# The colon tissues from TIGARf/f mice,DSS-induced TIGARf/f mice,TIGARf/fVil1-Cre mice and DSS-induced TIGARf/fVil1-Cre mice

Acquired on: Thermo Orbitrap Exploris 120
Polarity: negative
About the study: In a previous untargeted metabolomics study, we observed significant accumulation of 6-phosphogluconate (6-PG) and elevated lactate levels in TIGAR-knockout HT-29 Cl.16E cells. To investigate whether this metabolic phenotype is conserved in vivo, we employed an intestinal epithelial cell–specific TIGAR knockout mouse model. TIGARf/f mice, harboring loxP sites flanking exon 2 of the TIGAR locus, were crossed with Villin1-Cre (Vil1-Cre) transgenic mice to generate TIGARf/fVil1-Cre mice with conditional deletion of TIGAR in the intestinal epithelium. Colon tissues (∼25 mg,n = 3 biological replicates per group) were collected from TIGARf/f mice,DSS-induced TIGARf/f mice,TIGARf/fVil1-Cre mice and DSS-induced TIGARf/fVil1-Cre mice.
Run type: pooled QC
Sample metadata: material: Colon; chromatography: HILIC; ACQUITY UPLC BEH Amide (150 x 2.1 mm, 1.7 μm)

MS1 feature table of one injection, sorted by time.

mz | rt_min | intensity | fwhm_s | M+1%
296.951 | 2.72 | 2.6e4 | 6 | -
186.077 | 2.72 | 2.2e4 | 12 | -
228.161 | 2.73 | 1.5e5 | 7 | -
156.103 | 2.73 | 9.3e4 | 13 | -
211.036 | 2.73 | 8.3e4 | 4 | -
209.104 | 2.73 | 6.3e4 | 6 | -
319.053 | 2.73 | 4.9e4 | 5 | -
216.077 | 2.73 | 3.8e4 | 15 | -
208.048 | 2.73 | 3.7e4 | 6 | -
292.034 | 2.73 | 2.7e4 | 3 | -
244.903 | 2.74 | 2.6e4 | 13 | -
194.914 | 2.76 | 7.6e4 | 16 | -
294.896 | 2.76 | 3.4e4 | 38 | -
216.981 | 2.76 | 2.1e4 | 20 | -
160.037 | 2.77 | 9.2e4 | 3 | -
161.022 | 2.77 | 6.4e4 | 4 | -
250.976 | 2.77 | 4.6e4 | 3 | -
248.166 | 2.77 | 2.1e4 | 5 | -
358.938 | 2.77 | 2.1e4 | 6 | -
253.145 | 2.78 | 2.3e5 | 82 | -
238.969 | 2.78 | 1.7e5 | 73 | -
398.958 | 2.78 | 8.0e4 | 51 | -
202.884 | 2.78 | 7.7e4 | 41 | -
223.895 | 2.78 | 3.6e4 | 40 | -
174.023 | 2.78 | 3.1e4 | 6 | -
185.082 | 2.78 | 2.5e4 | 5 | -
169.062 | 2.78 | 2.2e4 | 6 | -
236.977 | 2.79 | 1.4e5 | 102 | -
202.062 | 2.79 | 1.2e5 | 4 | -
226.929 | 2.79 | 7.4e4 | 45 | -
216.989 | 2.79 | 6.9e4 | 23 | -
237.974 | 2.79 | 5.7e4 | 71 | -
242.973 | 2.79 | 5.3e4 | 40 | -
159.042 | 2.79 | 4.9e4 | 4 | -
241.923 | 2.79 | 4.5e4 | 44 | -
257.068 | 2.79 | 3.4e4 | 6 | -
241.119 | 2.79 | 2.5e4 | 19 | -
240.954 | 2.79 | 2.4e4 | 33 | -
207.953 | 2.79 | 2.4e4 | 17 | -
203.074 | 2.79 | 2.2e4 | 14 | -
